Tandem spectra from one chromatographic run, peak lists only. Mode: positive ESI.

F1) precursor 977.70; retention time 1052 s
Peak m/z	289.35	295.23	313.27	335.20	341.37	343.37	349.27	369.32	385.32	387.35	397.32	413.44	419.57	433.42	443.41	455.26	479.46	495.41	497.41	515.34	559.62	577.59	585.52	595.59	603.59	621.63	639.52	641.37	657.61	695.71	707.93	835.61	905.75	923.80	941.82	959.75
rel_int	2	2	3	2	3	2	2	5	2	6	2	2	3	2	2	2	5	3	7	3	5	9	5	14	17	64	100	2	24	2	3	2	2	10	31	95

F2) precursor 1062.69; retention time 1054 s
Peak m/z	449.35	461.46	621.42	639.58	657.50	941.77	959.71	977.67	995.57	1044.65
rel_int	2	2	1	5	11	3	13	100	24	82

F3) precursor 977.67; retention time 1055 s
Peak m/z	297.12	327.27	331.38	343.49	369.42	375.37	385.22	387.41	415.48	451.54	453.49	461.48	469.58	479.45	483.57	497.52	515.36	559.68	561.42	577.70	585.54	595.62	603.61	621.66	623.50	639.51	641.45	657.67	695.52	707.68	751.38	835.56	881.55	923.66	941.80	959.76
rel_int	2	2	7	4	2	2	2	4	2	2	3	3	4	6	2	7	3	8	2	9	7	10	16	68	2	100	2	22	2	9	3	2	2	11	27	82

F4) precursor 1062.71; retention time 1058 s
Peak m/z	449.43	461.42	621.53	639.51	657.50	941.68	959.81	977.70	995.60	1044.65
rel_int	2	2	1	4	11	2	12	100	24	80

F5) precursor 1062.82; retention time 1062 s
Peak m/z	449.39	461.34	621.44	639.49	657.51	781.64	941.73	959.73	977.71	995.70	1044.67
rel_int	2	3	2	3	12	1	3	14	100	23	81

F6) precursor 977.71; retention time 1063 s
Peak m/z	331.24	341.40	353.35	355.18	367.49	369.46	387.32	407.28	409.08	411.12	435.23	443.47	453.48	469.33	479.42	497.39	515.47	547.54	559.41	575.73	577.52	585.50	595.49	603.44	621.59	623.63	639.56	640.66	657.51	695.49	707.79	905.69	923.79	933.84	941.76	959.76
rel_int	3	3	2	2	2	2	7	2	2	3	3	4	5	3	9	4	2	2	4	3	14	5	13	24	65	2	100	3	21	2	3	3	13	3	38	99

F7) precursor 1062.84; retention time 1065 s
Peak m/z	449.32	461.44	621.53	639.60	657.48	769.70	781.58	941.85	959.76	977.67	995.61	1044.68
rel_int	2	2	1	4	12	1	1	3	14	100	24	85

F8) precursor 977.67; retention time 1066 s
Peak m/z	313.39	331.38	347.49	349.27	357.47	369.17	385.14	385.83	387.29	389.43	409.30	449.52	453.56	455.55	461.42	469.39	479.45	497.51	511.46	559.70	577.65	579.77	585.47	595.51	603.56	621.64	623.62	639.50	641.64	657.68	707.61	709.72	835.72	923.65	941.77	959.77
rel_int	3	4	2	2	2	2	2	2	5	2	3	2	2	2	4	2	6	11	2	4	13	2	6	7	20	63	3	100	2	22	5	2	3	10	32	83

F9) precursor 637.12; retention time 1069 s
Peak m/z	185.15	213.10	215.13	231.13	233.11	257.32	271.23	273.17	275.27	277.23	279.20	289.23	291.27	293.30	295.21	305.25	307.16	333.13	335.31	353.28	393.17	395.23	397.17	413.37	455.28	499.24	515.17	530.75	531.45	535.13	547.55	565.66	583.46	601.49	619.37	620.49
rel_int	4	7	8	23	5	4	8	5	23	7	4	15	7	11	12	4	12	4	12	68	9	4	9	4	11	7	100	6	6	17	4	8	25	52	72	11

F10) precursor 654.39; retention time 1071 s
Peak m/z	215.09	231.18	233.19	335.25	337.17	353.26	393.16	397.14	413.10	415.09	455.31	499.28	515.18	535.07	619.25	636.27	637.01
rel_int	5	1	1	2	4	11	2	6	2	1	1	46	100	13	37	8	64

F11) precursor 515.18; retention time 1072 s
Peak m/z	153.13	156.96	173.08	175.06	185.13	187.08	189.19	191.04	197.09	203.01	213.14	215.19	231.13	233.07	249.11	255.12	259.04	265.16	275.21	293.15	295.15	311.18	317.33	333.19	335.19	337.21	351.10	353.21	355.08	371.26	393.25	397.24	413.20	437.23	455.34	472.86
rel_int	4	8	16	36	4	11	14	8	13	9	26	100	90	35	11	4	5	7	5	14	36	13	5	14	57	16	9	59	4	7	17	27	53	7	32	8

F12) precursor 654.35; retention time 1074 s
Peak m/z	215.10	231.22	335.23	337.15	353.23	393.14	397.26	413.20	455.25	475.23	499.25	515.19	534.49	535.19	619.38	636.53	637.18
rel_int	4	1	2	2	13	2	2	3	1	1	15	100	2	17	7	19	61

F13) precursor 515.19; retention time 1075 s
Peak m/z	156.99	173.09	175.05	182.06	185.15	187.01	189.07	191.07	197.12	203.10	213.15	215.10	231.14	233.13	249.19	257.24	265.14	273.25	275.10	291.15	293.19	295.21	311.09	317.15	333.32	335.25	351.27	353.13	355.19	371.24	377.10	393.06	397.30	413.20	455.26	473.12
rel_int	8	11	26	4	4	6	12	8	12	10	39	95	100	11	10	5	6	5	4	6	7	43	10	4	22	67	12	59	4	6	7	8	9	49	28	8

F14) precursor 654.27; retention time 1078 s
Peak m/z	215.16	231.11	335.24	353.22	393.16	397.27	413.17	455.34	499.31	515.21	534.64	535.26	619.31	636.45	637.08
rel_int	2	1	1	15	1	1	2	1	4	100	4	12	3	12	59

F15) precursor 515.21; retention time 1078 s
Peak m/z	157.04	173.04	175.05	182.02	187.09	189.12	191.08	197.12	203.13	213.15	215.18	231.17	233.06	249.15	251.13	257.22	265.19	273.09	275.26	291.21	292.97	295.11	311.19	317.12	333.19	335.19	337.22	353.20	371.26	377.22	393.22	395.34	397.28	413.26	455.25	473.15
rel_int	8	17	25	5	6	9	5	18	5	17	100	61	17	5	4	7	5	5	4	4	6	38	14	5	14	61	4	61	12	8	5	4	10	44	32	7

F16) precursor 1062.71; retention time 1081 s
Peak m/z	449.40	461.36	621.55	639.52	657.53	941.77	959.77	977.68	995.60	1044.72
rel_int	2	3	2	6	12	3	15	100	25	85

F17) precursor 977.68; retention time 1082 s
Peak m/z	293.06	305.10	329.19	331.31	349.16	357.59	359.38	369.24	387.41	411.56	437.41	453.51	461.33	479.44	497.45	515.42	559.52	567.70	577.48	585.61	595.68	603.61	621.55	639.54	640.26	641.57	657.61	667.54	689.58	707.58	781.50	817.98	923.73	933.85	941.69	959.68
rel_int	2	2	2	5	2	2	2	2	5	2	1	3	2	3	9	2	5	2	10	2	10	21	51	100	1	4	14	2	2	5	2	2	12	1	31	94

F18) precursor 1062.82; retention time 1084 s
Peak m/z	449.46	461.50	621.58	639.57	657.51	781.63	941.80	959.74	977.69	995.60	1044.67
rel_int	2	3	1	4	14	2	3	15	100	26	77

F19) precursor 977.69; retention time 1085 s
Peak m/z	313.22	331.43	345.50	367.22	369.46	385.34	387.35	413.52	427.30	431.36	469.43	477.52	479.31	493.41	497.39	515.48	519.43	559.64	567.50	575.64	577.61	585.44	595.68	603.60	605.40	621.47	623.54	639.62	640.54	657.58	817.83	905.63	923.75	933.75	941.84	959.66
rel_int	2	2	2	2	4	2	6	2	2	2	2	3	3	2	7	2	2	4	2	2	10	5	12	22	2	56	4	100	2	22	3	2	12	3	25	79

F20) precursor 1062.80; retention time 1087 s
Peak m/z	449.32	461.34	621.57	639.51	657.49	781.70	941.76	959.68	977.69	995.62	1044.63
rel_int	2	2	2	5	11	1	3	14	100	24	81

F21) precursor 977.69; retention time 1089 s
Peak m/z	313.28	331.29	341.56	343.46	369.28	385.07	387.14	395.55	411.42	427.33	443.51	453.16	479.55	497.47	527.28	559.43	565.52	577.64	585.60	595.53	603.64	613.42	621.56	623.35	639.58	640.31	641.31	657.63	707.49	769.28	781.56	905.88	923.88	933.89	941.69	959.80
rel_int	3	3	2	2	3	1	7	1	2	2	2	3	2	4	1	5	2	11	7	8	21	3	56	2	100	1	4	16	3	2	2	2	7	2	19	89

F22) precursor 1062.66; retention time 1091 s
Peak m/z	449.41	461.35	621.52	639.52	657.50	781.55	941.56	959.79	977.63	995.06	995.71	1044.00	1044.73
rel_int	2	2	1	4	12	2	2	13	100	5	21	12	73

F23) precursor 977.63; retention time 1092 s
Peak m/z	295.39	309.26	319.30	331.24	341.13	343.23	349.15	353.46	369.14	385.03	387.36	405.52	443.55	451.49	459.52	461.49	469.47	471.61	479.42	497.45	559.59	567.49	577.71	585.59	595.72	603.54	613.38	621.56	623.65	639.60	641.55	657.64	707.66	923.80	941.79	959.75
rel_int	3	3	2	3	2	2	2	2	5	2	6	2	2	3	3	2	5	2	6	10	7	2	14	4	15	24	2	57	3	100	5	19	2	18	35	88

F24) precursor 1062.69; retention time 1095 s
Peak m/z	449.47	461.41	621.61	639.59	657.45	781.44	941.70	959.72	977.69	995.58	1044.10	1044.72
rel_int	2	3	2	4	12	2	3	17	100	25	8	73

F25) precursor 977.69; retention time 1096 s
Peak m/z	327.23	331.26	343.36	369.31	375.45	387.36	405.48	415.39	453.28	471.41	479.49	497.47	511.28	515.40	529.75	559.63	567.41	577.70	585.49	595.59	603.52	621.65	623.38	639.53	641.53	657.64	669.70	707.43	708.04	751.75	835.58	905.65	923.75	933.71	941.74	959.80
rel_int	3	3	2	5	1	4	1	2	2	2	2	11	2	2	2	5	2	8	6	13	22	64	2	100	3	20	3	2	2	2	1	2	10	3	18	86

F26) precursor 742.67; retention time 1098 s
Peak m/z	349.30	407.36	449.39	461.31	487.45	531.27	621.51	639.55	657.54	675.50	689.50	693.55	707.39
rel_int	1	1	12	2	2	1	1	8	57	100	4	1	3

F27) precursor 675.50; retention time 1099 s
Peak m/z	265.15	331.35	349.29	387.10	405.41	407.31	431.35	443.48	449.42	461.42	479.56	487.42	497.41	513.36	515.53	531.44	585.57	603.58	621.61	639.59	657.62
rel_int	3	1	2	1	4	1	2	2	12	7	2	3	3	2	8	1	1	4	11	27	100

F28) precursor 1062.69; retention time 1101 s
Peak m/z	449.27	461.47	621.61	639.48	657.53	781.65	941.76	959.79	977.66	995.04	995.69	1044.06	1044.74
rel_int	3	2	2	5	11	1	3	13	100	5	22	8	74

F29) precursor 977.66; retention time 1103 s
Peak m/z	291.28	313.20	331.35	349.43	357.38	369.29	379.41	385.44	387.33	405.44	433.64	435.61	455.42	479.52	497.50	513.60	529.53	547.49	559.67	567.72	577.61	585.56	595.59	603.59	621.52	623.54	639.60	641.72	657.65	707.75	769.60	923.62	933.73	941.82	959.24	959.85
rel_int	3	2	9	2	2	7	3	2	7	3	2	2	2	6	9	2	2	4	11	2	14	4	14	31	76	4	100	2	26	10	3	9	4	27	6	89

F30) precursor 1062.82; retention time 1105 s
Peak m/z	449.41	461.43	621.61	639.49	657.49	781.52	941.65	959.71	977.67	995.59	1044.67
rel_int	2	2	1	4	10	2	3	13	100	23	78

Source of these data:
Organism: Celastrus orbiculatus
Mass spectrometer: Thermo LTQ
Study: 20200424 Celastrace orbiculatus CBNU
